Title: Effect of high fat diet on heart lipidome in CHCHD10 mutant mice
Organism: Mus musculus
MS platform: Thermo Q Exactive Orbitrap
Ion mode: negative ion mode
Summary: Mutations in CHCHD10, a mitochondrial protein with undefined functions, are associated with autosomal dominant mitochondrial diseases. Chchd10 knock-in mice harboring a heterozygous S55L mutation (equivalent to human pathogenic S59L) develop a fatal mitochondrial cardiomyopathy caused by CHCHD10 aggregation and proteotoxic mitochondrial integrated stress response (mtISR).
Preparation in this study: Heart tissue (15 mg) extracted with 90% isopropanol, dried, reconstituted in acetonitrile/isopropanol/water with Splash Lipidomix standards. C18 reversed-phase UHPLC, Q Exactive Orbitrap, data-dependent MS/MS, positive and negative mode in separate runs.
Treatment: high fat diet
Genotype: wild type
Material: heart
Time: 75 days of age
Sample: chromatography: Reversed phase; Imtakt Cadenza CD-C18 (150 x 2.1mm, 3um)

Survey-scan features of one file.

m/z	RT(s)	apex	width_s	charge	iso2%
910.5228	1155	3.7e5	14	1	-
866.5898	1155	3.0e5	15	1	-
840.5747	1155	2.8e5	15	-	-
961.6264	1155	2.8e5	13	-	-
1133.7078	1155	1.9e5	8	-	-
919.4749	1155	1.5e5	9	-	-
1261.7571	1155	1.3e5	14	-	-
813.5384	1155	1.2e5	18	-	-
236.1052	1157	1.2e5	31	-	-
725.5306	1157	1.1e5	8	-	-
814.5952	1158	5.2e5	10	1	-
676.5138	1158	5.0e5	8	1	-
1338.0734	1158	2.7e5	7	1	63
832.5021	1158	2.0e5	15	-	-
871.5825	1158	8.0e4	14	-	-
1589.1631	1158	7.8e4	8	-	-
301.1658	1158	7.3e4	10	-	-
829.5389	1158	6.9e4	9	-	-
1283.7511	1159	1.7e5	22	1	-
1266.9846	1159	1.3e5	13	-	-
976.6434	1159	7.3e4	5	-	-
872.5949	1160	3.6e5	12	1	43
562.5200	1160	3.1e5	9	1	-
1019.6029	1160	8.9e4	5	-	-
966.5843	1160	7.9e4	6	-	-
220.6586	1160	5.6e4	7	-	-
647.5039	1160	5.6e4	6	-	-
822.6045	1161	1.9e5	9	-	-
1590.0884	1161	1.2e5	6	1	-
630.5147	1161	8.8e4	6	-	-
822.5674	1161	6.3e4	12	-	-
1265.8120	1162	2.1e5	10	1	41
1356.0832	1162	1.9e5	6	1	33
940.4851	1162	1.1e5	9	-	-
850.5591	1162	1.1e5	15	-	-
1536.1040	1162	1.0e5	12	1	-
1578.1468	1162	8.0e4	10	-	-
762.5084	1162	7.6e4	14	-	-
791.9873	1162	6.5e4	7	-	-
855.5513	1163	4.9e5	12	1	20
979.4877	1163	1.4e5	9	-	-
793.1420	1163	1.4e5	9	3	-
1297.8381	1163	1.4e5	8	1	-
723.5141	1163	7.2e4	14	-	-
892.4813	1163	7.0e4	8	-	-
890.5335	1165	1.9e5	12	1	-
1584.0986	1165	1.8e5	9	1	-
858.5289	1165	1.7e5	12	-	-
886.5547	1165	9.4e4	14	-	-
997.5289	1165	8.4e4	7	-	-
875.6013	1165	7.9e4	8	-	-
848.6194	1165	6.2e4	8	-	-
1583.0861	1165	5.6e4	8	-	-
877.5319	1166	5.1e5	10	1	16
1571.1223	1166	4.7e5	10	1	30
762.5434	1166	3.2e5	10	1	-
1560.1006	1166	2.6e5	9	1	-
922.5138	1166	2.5e5	10	1	-
249.9781	1166	1.7e5	25	-	-
979.6376	1166	1.3e5	9	1	-
1592.0995	1166	1.2e5	8	-	-
792.4356	1166	1.1e5	8	-	-
340.2031	1166	1.1e5	5	-	-
924.5959	1166	1.0e5	8	-	-
312.1721	1166	9.8e4	21	-	-
898.5806	1166	7.3e4	12	-	-
794.1462	1166	6.1e4	8	-	-
816.5563	1166	5.5e4	10	-	-
1174.2939	1166	5.0e4	6	-	-
836.5446	1167	4.9e5	8	-	-
1562.1138	1167	4.1e5	9	1	31
928.5324	1167	3.5e5	10	1	-
876.5175	1167	2.8e5	10	-	-
1281.8435	1167	2.2e5	9	-	-
850.5129	1167	1.5e5	10	1	81
326.1875	1167	1.1e5	15	-	-
922.5802	1167	1.1e5	18	-	-
1283.8488	1167	1.0e5	6	-	-
602.8921	1167	9.5e4	23	-	-
701.5125	1167	9.0e4	7	-	-
912.5354	1167	7.7e4	7	-	-
990.5043	1167	6.5e4	8	-	-
1579.1512	1167	6.3e4	8	-	-
1594.1155	1167	6.0e4	7	-	-
760.5305	1167	5.7e4	14	-	-
891.5988	1168	1.5e5	9	1	41
853.5313	1168	1.0e5	7	-	-
664.3099	1168	9.9e4	6	-	-
755.5682	1168	7.9e4	10	-	-
831.5532	1168	6.3e4	8	-	-
756.5546	1169	2.5e5	12	1	-
1238.6472	1169	6.9e4	13	-	-
738.5443	1169	6.4e4	12	-	-
299.2591	1169	6.1e4	14	-	-
453.2876	1169	6.0e4	13	-	-
816.6124	1170	4.3e5	10	1	-
730.5402	1170	4.2e5	10	1	16
864.6116	1170	3.4e5	10	1	-
1282.8471	1170	1.8e5	8	-	-
297.1528	1170	1.7e5	29	-	-
